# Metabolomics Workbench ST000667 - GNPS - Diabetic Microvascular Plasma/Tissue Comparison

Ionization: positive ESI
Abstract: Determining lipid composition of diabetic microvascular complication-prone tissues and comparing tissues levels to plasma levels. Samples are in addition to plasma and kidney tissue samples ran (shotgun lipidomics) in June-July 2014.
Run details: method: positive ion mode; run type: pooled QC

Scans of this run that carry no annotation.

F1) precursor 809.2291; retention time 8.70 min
809.2379|100.00
69.0460|17.15
748.6070|10.90
535.4251|9.22
421.2258|6.13
791.6416|5.61
184.0798|4.06

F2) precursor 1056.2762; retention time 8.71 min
1056.2736|100.00
371.1021|24.55
355.0707|19.97
445.1202|17.10
429.0893|12.84
341.0193|5.29
281.0514|4.67
519.1398|3.94
503.1058|2.30
297.0842|1.82
266.9983|1.76
299.0612|1.14
359.0296|1.10
415.0386|1.07

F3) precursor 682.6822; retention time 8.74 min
682.6800|100.00
665.4585|44.17
658.6166|18.37
658.6023|14.88
59.0623|12.12
609.3948|9.61
497.2610|6.46
647.6711|5.53
665.5010|4.56
553.3232|4.05
367.3233|3.65
665.5811|3.51
608.3827|3.35
553.3441|2.77

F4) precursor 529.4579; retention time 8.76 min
529.4609|100.00
335.1182|13.26
219.1756|6.30
217.0231|6.27
487.4507|5.64
203.1472|4.86
259.1671|4.80
235.1710|3.92
203.1054|3.64
417.3323|3.48
165.0543|3.28
217.0080|2.51
153.1776|2.11

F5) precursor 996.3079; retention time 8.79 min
996.3127|100.00
371.1023|19.53
355.0705|17.65
445.1165|16.93
429.0904|10.35
341.0150|4.52
716.5403|3.09
297.0941|2.82
519.1448|2.30
281.0534|2.26
519.1251|1.75
841.5694|1.67
503.1215|1.62
911.7336|1.31

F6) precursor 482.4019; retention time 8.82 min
283.1771|100.00
465.3964|19.42
133.0842|15.14
422.1746|14.80
89.0614|11.53
177.1122|10.78
465.3744|7.49
227.1953|5.43

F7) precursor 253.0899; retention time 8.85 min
195.0362|100.00
116.9683|82.23
59.0628|41.24
253.0892|13.57
134.9785|7.45

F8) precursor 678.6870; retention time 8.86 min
678.6868|100.00
59.0633|16.05
643.5546|7.97
620.6421|3.98
580.5510|1.71
661.4298|1.37
661.5216|1.37
266.2823|1.16
339.2863|0.98
676.2694|0.92
661.5561|0.91
147.1316|0.86
580.5272|0.85
369.3667|0.68

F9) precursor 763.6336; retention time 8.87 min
763.6297|100.00
59.0632|10.16
281.0536|1.40
761.1793|0.99
374.1013|0.92
705.5967|0.63
549.5159|0.56

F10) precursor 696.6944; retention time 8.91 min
369.3522|100.00
696.6981|30.30
581.5369|10.94
293.2100|10.78
679.5627|10.17
311.2221|9.00

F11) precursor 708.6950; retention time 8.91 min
708.6962|100.00
59.0633|15.55
491.4106|12.19
519.4409|10.89
411.3477|9.91
632.6335|4.75
547.4727|2.83
463.3760|1.89
521.4540|1.59
409.3339|1.55
437.3596|1.52
465.3989|1.48
690.6693|1.20
667.2300|1.05

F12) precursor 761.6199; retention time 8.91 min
184.0715|100.00
283.0520|71.49
59.0632|59.23
504.1064|53.16
281.0587|48.53
506.1078|41.43
505.1050|41.39
342.0137|38.93
282.0531|30.94
297.0912|22.68
703.5547|20.93
701.5123|20.92
310.3143|20.86
300.0614|18.23

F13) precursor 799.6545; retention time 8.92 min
799.6428|100.00
411.0486|35.99
217.0177|30.00
695.6121|7.78
605.0722|6.80
59.0619|3.92
412.0556|3.67
782.5773|3.37
797.0800|1.94
523.4044|1.57

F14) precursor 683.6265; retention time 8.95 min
578.5237|100.00
410.3322|58.31
409.3326|46.09
665.6678|40.89
384.3224|37.35
383.3162|32.81
550.4869|18.49
369.3701|15.15
438.3649|14.52
437.3667|10.55
386.3517|10.36
385.3540|9.90
577.5176|9.85
623.3055|9.45

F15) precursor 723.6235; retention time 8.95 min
706.5012|100.00
723.6171|55.71
608.5659|22.96
580.3499|15.31
663.4617|11.25
682.3289|10.38
59.0632|9.38
607.3955|8.81
663.5189|8.18
632.6337|8.00
663.4396|6.14
370.3608|6.12

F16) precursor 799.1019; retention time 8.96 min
411.0461|100.00
217.0174|58.64
605.0762|35.16
799.1050|18.95
694.6078|6.27
587.0699|5.06

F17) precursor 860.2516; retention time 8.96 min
860.2507|100.00
184.0738|40.78
842.7115|29.37
672.6366|15.73
602.5139|14.89
184.0875|8.24
59.0667|4.66
125.0015|4.52

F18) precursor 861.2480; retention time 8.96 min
861.2477|100.00
843.0168|28.98
825.7215|21.13
780.6434|17.61
825.6638|13.59
184.0736|12.83
563.4780|7.48
259.2014|6.77
843.6787|6.10
739.0657|5.71
672.6201|5.45
561.4446|4.98
185.0769|4.29
59.0672|3.23

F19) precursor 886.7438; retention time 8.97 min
851.7136|100.00
886.7440|83.20
237.0832|22.47
595.4756|9.70
575.5010|8.48
549.4863|7.79
833.6968|5.92
195.0353|4.50
573.4886|4.50
601.5043|4.18
259.2072|4.06

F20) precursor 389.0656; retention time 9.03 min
195.0359|100.00
116.9685|34.72
371.0542|17.70
389.0670|9.18
134.9773|4.99

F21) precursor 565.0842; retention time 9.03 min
371.0559|100.00
195.0360|23.41
329.0080|11.06
565.0893|8.15
310.9973|6.52
353.0446|5.87

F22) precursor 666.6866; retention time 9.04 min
666.6775|100.00
648.6525|79.25
369.3535|46.58
648.4615|23.88
647.6630|8.94
59.0637|8.75
279.2832|8.59
631.5702|7.17
631.5470|6.62
280.2945|6.62
278.2769|5.86
649.5590|4.48
649.6428|4.48
630.6551|4.41

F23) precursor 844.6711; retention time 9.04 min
195.0360|100.00
844.6636|93.65
827.7117|40.21
632.6255|18.74
786.5989|16.17
549.4918|15.03
786.6265|11.39
116.9692|9.57
184.0761|8.97
786.5701|6.60
371.1087|5.29
827.6758|5.08
573.4789|4.69
571.4934|4.69

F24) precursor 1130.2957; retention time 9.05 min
1130.2927|100.00
371.1017|21.74
355.0710|15.55
445.1204|15.05
429.0893|10.72
341.0182|4.24
281.0510|3.49
519.1384|3.20
503.1077|2.70
266.9992|1.26
297.0835|1.04
223.0644|0.90
359.0295|0.89

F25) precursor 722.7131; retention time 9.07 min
722.7125|100.00
59.0630|15.44
646.6449|4.93
369.3484|2.12
607.5610|1.66
704.6959|1.56
705.5044|1.31
398.2785|1.15
278.2805|1.04
397.2848|1.02
720.3726|0.98
720.4138|0.95
664.6461|0.91
628.6376|0.66

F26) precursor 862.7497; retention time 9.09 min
827.7146|100.00
862.7418|64.11
549.4891|25.73
571.4693|21.17
573.4918|10.49
599.5076|10.42
261.2203|6.33
809.7002|5.40
845.5895|4.56
575.5058|4.39
551.5071|4.19
591.4890|4.18
317.2558|4.05

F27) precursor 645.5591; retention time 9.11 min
369.3523|100.00
645.5621|62.11
367.3294|15.82
161.1342|8.07
287.2706|6.20
277.2140|4.57
147.1160|4.44
243.2081|4.28

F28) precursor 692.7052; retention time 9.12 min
692.6975|100.00
59.0628|11.66
657.5778|6.09
686.6209|4.84
686.6548|4.61
675.5775|2.28
634.6454|1.99
369.3560|1.69
347.1884|1.47
674.6780|1.37
611.2671|1.30
348.1932|0.98
657.5558|0.90

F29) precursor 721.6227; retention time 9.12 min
721.6169|100.00
59.0635|14.03
451.2207|4.63
369.3563|3.12
370.3510|2.85
397.2681|2.69
686.6063|2.13
580.5287|1.90
653.6650|1.62
423.3802|1.18
635.6398|1.08
719.2911|0.58
705.0847|0.57
703.6652|0.57

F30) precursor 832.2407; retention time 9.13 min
832.2372|100.00
355.0699|48.14
281.0514|16.06
503.1062|10.26
429.0880|10.00
221.0844|9.87
415.0369|7.36
341.0183|6.51
577.1245|5.20
299.0618|3.16
815.2109|2.96
295.1023|2.76
266.9995|2.59
400.9829|2.04

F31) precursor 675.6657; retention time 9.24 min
640.6279|100.00
360.3525|92.97
675.6644|22.36
658.6371|4.65

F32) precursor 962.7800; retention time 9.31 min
927.7407|100.00
962.7807|92.14
601.5180|34.72
945.7488|18.58
599.5009|14.36
681.6271|11.77
304.9709|11.43
627.5405|11.35
680.6208|10.61
625.5037|10.50
902.5784|10.41
645.4842|9.99
623.4955|7.78
663.5019|7.68

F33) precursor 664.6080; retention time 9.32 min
369.3512|100.00
647.5754|16.37
367.3376|7.59

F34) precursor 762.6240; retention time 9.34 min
680.6201|100.00
465.3908|19.40
491.4104|9.47
573.4866|8.53
545.4579|8.09
519.4388|6.20
702.6006|5.65
463.3789|5.15
601.5173|4.86

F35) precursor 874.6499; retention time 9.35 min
680.6158|100.00
874.6502|87.11
217.0177|51.42
857.7450|9.68

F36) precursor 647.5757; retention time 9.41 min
647.5744|100.00
369.3514|15.26
279.2326|7.25
359.2962|2.92
385.3134|2.54
367.3331|1.85
259.0638|1.71
371.2969|1.54
147.1158|1.47
439.3577|1.43
367.3503|1.41
645.5139|1.13
341.3029|1.05
463.4241|0.95

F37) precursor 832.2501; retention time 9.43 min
832.2403|100.00
355.0707|26.83
521.4547|10.41
503.1071|7.40
601.5173|7.40
281.0515|7.32
429.0891|6.60
221.0830|4.50
341.0228|4.03
415.0449|3.39
797.6502|3.17
299.0623|3.16
575.4985|2.52
656.1658|2.52

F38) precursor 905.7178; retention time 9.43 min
429.0883|100.00
355.0699|78.80
341.0184|31.48
281.0500|20.95
221.0833|18.34
503.1015|10.80
415.0296|7.77
889.2290|7.42
299.0620|7.23
400.9900|6.87
489.0588|6.63
295.1009|6.01
870.7615|5.53
147.0655|5.15

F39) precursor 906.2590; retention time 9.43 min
906.2556|100.00
429.0889|59.23
355.0705|42.77
341.0186|17.20
281.0519|15.81
221.0853|14.27
503.1075|8.67
889.2318|7.48
295.1039|6.61
415.0360|6.11
359.0286|4.39
651.1415|4.01
299.0622|3.91
400.9847|3.49

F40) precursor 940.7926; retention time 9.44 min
905.7549|100.00
940.7896|83.25
603.5323|43.12
623.5024|17.33
577.5152|14.04
649.5164|12.52

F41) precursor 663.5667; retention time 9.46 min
663.5665|100.00
369.3524|17.02
295.2257|11.19
495.2648|5.46
551.3294|4.26
607.3932|4.01
277.2141|2.49
645.6748|2.07
287.2628|1.67
439.2108|1.55
603.2543|1.21
261.2624|0.96
175.1417|0.88
277.2264|0.86

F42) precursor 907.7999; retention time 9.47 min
429.0887|100.00
355.0695|92.75
430.0896|86.96
356.0699|53.56
341.0165|42.47
281.0507|29.86
221.0841|28.17
342.0186|24.08
431.0858|16.43
282.0523|13.21
890.2349|10.66
504.1059|10.59
357.0664|9.36
415.0370|9.05

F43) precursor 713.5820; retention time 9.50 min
496.4434|100.00
440.3806|54.32
468.4103|53.28
495.4389|45.49
439.3775|39.20
467.4075|29.58
713.5814|23.47
524.4733|22.15
523.4714|7.86
345.2390|7.51

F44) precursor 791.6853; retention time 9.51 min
791.6884|100.00
59.0626|9.52
573.4846|5.35
495.4296|4.72
494.3962|4.47
774.6566|3.73
604.5310|3.57
493.4200|2.98
709.5538|2.97
575.4888|2.68
603.5140|2.19
731.5466|1.81
601.5176|1.64
601.5366|1.64

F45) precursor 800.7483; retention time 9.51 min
782.7328|100.00
718.6017|36.11
800.7466|28.59
264.2687|20.04
502.4995|18.53
783.6592|11.87
227.0544|6.74
599.5126|6.60
512.3655|5.85
260.0917|5.13
513.3625|5.01
217.0166|4.89
228.0555|4.11

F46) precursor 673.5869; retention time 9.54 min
369.3503|100.00
673.5822|48.54
367.3379|23.17
369.3811|10.04
243.2079|9.78
305.2592|9.12
161.1319|7.51
259.2356|5.61
227.1669|5.25
222.8894|4.16

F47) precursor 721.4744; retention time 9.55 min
721.4794|100.00
59.0626|36.84
719.2986|5.16
451.2231|4.84

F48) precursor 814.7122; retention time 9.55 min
519.4408|100.00
597.4877|75.98
517.4239|74.25
797.6626|54.84
599.5033|19.51
521.4519|12.80
543.4409|10.61
571.4646|9.40
573.4889|8.90
261.2231|7.48
515.4101|7.26
569.4543|7.03
547.4755|5.44
779.6504|4.77

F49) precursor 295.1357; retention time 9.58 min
237.0836|100.00
195.0371|86.57
116.9686|58.64
134.9781|6.44
152.9914|4.43

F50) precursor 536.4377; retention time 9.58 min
536.4349|100.00
281.0497|69.03
519.1295|21.19
415.0428|17.58
341.0178|17.16
145.1003|16.17
444.3649|15.24
185.1333|15.16
503.0948|11.58
326.9702|11.21
441.1408|9.76
147.0688|8.77
299.0593|8.04
375.2935|8.01

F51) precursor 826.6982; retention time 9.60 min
826.6918|100.00
744.6205|37.77
505.4319|11.35
808.7565|9.63
625.5227|8.84
522.5269|6.52
528.5446|5.83
577.5247|5.59
262.2593|4.67
743.6145|3.46
553.4069|2.99
529.4274|2.82
587.5017|2.56
546.5269|2.22

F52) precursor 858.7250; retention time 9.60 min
858.7202|100.00
549.4885|22.38
547.4749|17.76
841.6899|16.61
575.4995|15.04
599.4991|9.27
585.4489|8.62
573.4901|7.81
195.0377|6.91
545.4543|6.24
549.5240|5.04
599.5172|4.99
775.5364|4.79
587.4660|4.59

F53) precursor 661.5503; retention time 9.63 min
661.5504|100.00
293.2049|10.69
659.4125|3.63
195.0338|1.31
273.1674|1.04
383.3517|0.61

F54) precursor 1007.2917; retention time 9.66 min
1007.2860|100.00
949.4379|38.53
618.0085|8.92
954.5946|5.70
59.0636|4.06
841.8743|3.57
835.6901|3.56
989.8546|2.90
977.0462|2.88
946.9586|2.84
928.5554|2.81
471.4106|2.67
195.0406|2.15
281.0539|2.06

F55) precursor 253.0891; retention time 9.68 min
195.0358|100.00
116.9684|83.11
59.0630|40.97
253.0887|18.21
134.9788|7.01

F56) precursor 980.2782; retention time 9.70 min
980.2725|100.00
429.0880|45.63
503.1063|44.19
355.0702|33.08
281.0513|25.68
341.0183|15.55
221.0847|14.76
963.2502|11.88
415.0364|11.45
299.0618|9.11
295.1037|8.54
369.1218|6.03
977.1202|4.61
359.0291|4.00

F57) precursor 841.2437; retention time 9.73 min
355.0702|100.00
841.2429|98.37
371.1019|86.52
429.0897|41.84
281.0498|39.08
445.1180|35.37
341.0186|29.24
521.4593|24.79
297.0835|19.17
223.0634|18.53
519.4433|15.27
503.1030|14.38
267.0019|13.76
823.6835|12.61

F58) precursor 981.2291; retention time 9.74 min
429.0890|100.00
430.0907|84.18
504.1081|79.78
503.1075|75.27
355.0708|75.10
281.0516|65.28
356.0710|47.12
221.0846|35.35
964.2515|34.01
341.0185|32.92
282.0520|29.30
415.0372|20.85
342.0192|18.25
299.0627|17.48

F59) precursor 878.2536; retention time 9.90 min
355.0704|100.00
878.2541|93.26
371.0999|82.23
429.0885|36.74
445.1201|34.62
281.0520|34.23
341.0184|30.20
297.0822|16.04
873.6861|14.14
223.0631|12.41
266.9989|10.99
503.1082|9.55
519.1339|9.01
299.0579|7.55

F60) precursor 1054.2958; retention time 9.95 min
1054.2937|100.00
355.0707|42.07
503.1082|35.08
429.0896|34.45
281.0526|21.78
1037.2697|18.16
221.0858|15.60
577.1265|13.71
341.0194|11.34
415.0386|10.50
295.1048|9.94
299.0633|7.90
369.1240|6.96
1050.9050|4.86

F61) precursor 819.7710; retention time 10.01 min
522.4584|100.00
546.4585|92.75
574.4900|80.02
521.4553|58.92
524.4746|58.32
602.5201|58.04
520.4426|52.27
548.4743|50.56
576.5047|46.34
545.4547|43.35
802.6980|40.72
573.4863|37.54
523.4698|32.52
519.4381|30.25

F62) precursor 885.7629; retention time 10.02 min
885.7582|100.00
59.0635|15.99
882.9199|1.22
599.4991|1.11
573.4891|1.09

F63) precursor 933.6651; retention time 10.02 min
851.7009|100.00
889.6846|36.73
639.4970|18.52
875.7040|15.00
325.2121|9.57
588.5016|8.16
849.6862|7.08
850.6959|7.01
885.6486|6.66
916.7657|6.28
587.4950|5.57
587.4612|4.36
611.4649|4.30
875.7400|4.14

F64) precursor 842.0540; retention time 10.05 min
824.7592|100.00
544.5452|68.55
552.4923|29.57
538.4882|23.37
824.7357|12.05
571.4677|12.04
551.5037|11.82
496.4514|11.22
824.0296|10.84
518.5225|8.60
516.5095|8.58
454.0845|8.05
219.1359|7.46
824.7083|7.23

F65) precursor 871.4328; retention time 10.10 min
573.4871|100.00
575.5031|86.51
597.4874|70.83
574.4912|46.00
576.5061|42.29
854.7292|39.65
599.5025|37.83
598.4911|35.22
853.7264|34.39
600.5065|20.95
571.4725|16.01
572.4733|9.50
261.2217|8.32
601.5170|7.24

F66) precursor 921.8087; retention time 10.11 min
904.7456|100.00
576.5066|92.62
600.5059|90.78
602.5212|73.02
624.5060|60.52
575.5032|57.96
599.5029|50.85
622.4899|41.36
601.5186|40.88
626.5206|34.22
623.5003|33.67
648.5050|32.94
621.4838|24.09
574.4901|22.44

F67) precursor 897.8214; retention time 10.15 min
600.5054|100.00
880.7449|85.95
602.5206|73.94
598.4905|63.21
599.5020|60.73
601.5187|40.61
597.4868|34.55
862.7344|11.18
576.5065|8.51
624.5056|7.59
261.2214|6.14
626.5200|5.37
894.8792|4.50
575.5015|4.31

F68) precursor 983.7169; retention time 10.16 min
901.7222|100.00
825.6927|15.00
925.7233|5.69

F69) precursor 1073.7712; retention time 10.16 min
195.0360|100.00
1073.7697|92.09
116.9679|5.71

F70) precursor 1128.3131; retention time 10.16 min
1128.3090|100.00
429.0881|32.89
355.0699|28.98
503.1075|18.75
1111.2848|15.73
281.0517|13.26
221.0850|11.44
341.0185|8.42
295.1042|7.36
577.1260|6.96
369.1222|5.80
415.0373|5.54
299.0627|4.24
651.1444|3.81

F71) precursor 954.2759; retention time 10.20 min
954.2654|100.00
355.0696|43.78
371.1001|38.20
356.0702|23.92
372.1039|22.84
445.1208|18.46
357.0660|18.26
341.0188|17.67
429.0880|15.13
446.1219|14.92
447.1144|14.49
373.0974|12.74
281.0445|12.34
430.0902|11.67

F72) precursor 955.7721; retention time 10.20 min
955.7640|100.00
821.7365|6.99
355.0757|4.78
371.1060|4.75
373.0934|4.25
356.0679|4.20
445.1261|4.06
447.1343|3.93
575.4993|3.54
372.0990|3.04
297.0855|2.98
357.0645|2.82
549.4850|2.71
684.5464|2.69

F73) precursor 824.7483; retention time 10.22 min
824.7484|100.00
526.4790|11.30
551.4912|10.87
550.4808|10.36
578.5125|10.05
549.4799|9.94
525.4715|9.17
523.4596|6.98
524.4683|6.74
577.5103|5.18
579.5155|4.35
552.4940|3.26
580.5331|2.92
522.4621|2.81

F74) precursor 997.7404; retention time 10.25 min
997.7406|100.00
195.0368|81.53
980.6799|35.69
937.7307|24.60
650.5209|15.74
877.7283|12.77
652.5302|11.46
143.1195|10.25
575.4995|8.78
698.5149|7.96
651.5256|7.84
116.9699|7.25
600.5143|5.93
980.7646|5.92

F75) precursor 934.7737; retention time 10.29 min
934.7820|100.00
916.8491|19.86
589.5171|16.75
852.7142|11.03
878.7345|5.02
612.6050|4.10
917.7621|3.99
647.4987|3.61
637.5173|3.08
613.5242|2.95
649.5113|1.52
264.2693|1.28
635.5095|1.21
311.2403|1.21

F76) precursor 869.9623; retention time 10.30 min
572.5715|100.00
588.5870|67.56
250.2504|55.10
554.5015|49.21
56.0546|20.85
570.5412|16.64

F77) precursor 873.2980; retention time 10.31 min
575.5006|100.00
599.5007|86.43
573.4869|35.64
577.5168|31.27
855.7408|29.13
601.5170|17.35
576.5062|10.78
600.5066|8.58
856.7442|4.71
837.7308|4.51

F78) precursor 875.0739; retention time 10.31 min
577.5078|100.00
576.5043|92.41
601.5085|91.33
600.5049|75.95
857.7471|70.38
575.4967|64.09
574.4893|33.20
579.5233|33.05
578.5203|30.80
599.5018|21.63
603.5230|19.22
602.5208|15.18
839.7365|10.55
573.4859|10.04

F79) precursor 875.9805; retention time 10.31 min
577.5085|100.00
578.5126|91.30
601.5089|77.99
602.5126|75.73
576.5022|74.66
858.7489|71.13
575.4948|43.06
600.5040|38.39
579.5231|28.79
580.5250|22.88
574.4881|18.09
603.5244|14.86
604.5282|13.08
840.7367|9.25

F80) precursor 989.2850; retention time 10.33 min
904.7445|100.00
903.7401|94.38
989.2787|94.09
355.0697|52.64
371.0987|39.87
906.7352|35.01
445.1219|31.86
429.0898|27.17
601.5179|19.64
627.5375|17.41
649.5157|17.35
281.0526|15.69
907.2842|14.94
503.1116|14.31

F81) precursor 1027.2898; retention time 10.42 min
195.0360|100.00
1027.2954|59.28
355.0709|26.20
371.1003|21.70
196.0400|14.43
429.0896|14.03
445.1221|13.11
281.0510|8.54
356.0742|7.54
372.1052|6.76
116.9688|6.22
341.0175|5.84
446.1220|5.70
430.0944|4.82

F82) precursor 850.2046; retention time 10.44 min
576.5052|100.00
575.5022|48.12
552.5051|45.17
550.4899|42.82
578.5206|25.63
551.5020|24.58
549.4864|22.29
577.5164|12.82
604.5364|11.96
603.5329|4.43
832.7396|4.11

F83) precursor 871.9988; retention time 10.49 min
572.5664|100.00
854.8185|77.86
537.4893|64.61
854.7334|32.58
523.4684|29.74
576.4967|29.74
574.4840|22.26
574.5753|17.82
195.0304|16.43
264.2656|15.10
600.4921|13.66
576.5239|13.38
576.6255|13.38
575.4951|13.37

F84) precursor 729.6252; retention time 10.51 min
729.6324|100.00
59.0641|34.57
712.5326|18.14
59.0756|6.93
664.4073|2.50

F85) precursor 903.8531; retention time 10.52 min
604.5312|100.00
603.5253|99.09
605.5402|67.46
602.5198|61.80
606.5435|52.80
886.7824|44.65
601.5117|28.83
600.5048|9.60
630.5444|8.84
629.5419|8.81
59.0636|6.87
579.5239|6.28
578.5186|6.17
868.7695|5.06

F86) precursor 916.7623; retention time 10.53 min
611.8774|100.00
612.8842|97.28
613.8901|39.62
59.0635|15.22
610.8736|8.60

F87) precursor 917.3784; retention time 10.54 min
612.8840|100.00
613.8906|59.76
611.8771|10.30
614.8944|5.73

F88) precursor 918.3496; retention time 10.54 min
613.8907|100.00
918.3490|100.00
614.8947|12.88
612.8839|12.85

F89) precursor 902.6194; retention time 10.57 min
603.5261|100.00
602.5208|92.88
604.5363|76.88
605.5399|61.73
601.5129|54.23
885.7763|43.15
600.5026|29.62
578.5206|21.86
629.5402|20.40
628.5361|20.17
579.5249|16.26
606.5538|12.24
577.5153|10.52
599.5021|9.25

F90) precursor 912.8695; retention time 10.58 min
591.5318|100.00
894.8547|79.44
830.7272|40.12
632.6342|39.43
895.7718|21.89
625.5185|21.49
613.5197|21.04
614.6226|16.26
630.6130|14.54
264.2693|13.69
565.5137|12.89
905.7532|10.30
287.2383|9.80
599.5062|8.65

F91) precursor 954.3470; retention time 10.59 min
654.5532|100.00
936.8100|76.98
604.5392|60.19
653.5487|45.26
680.5632|31.70
603.5312|29.49
655.5593|25.07
605.5446|19.94
656.5710|19.81
937.8120|16.01
578.5220|13.60
630.5501|12.25
607.5594|11.98
602.5175|10.80
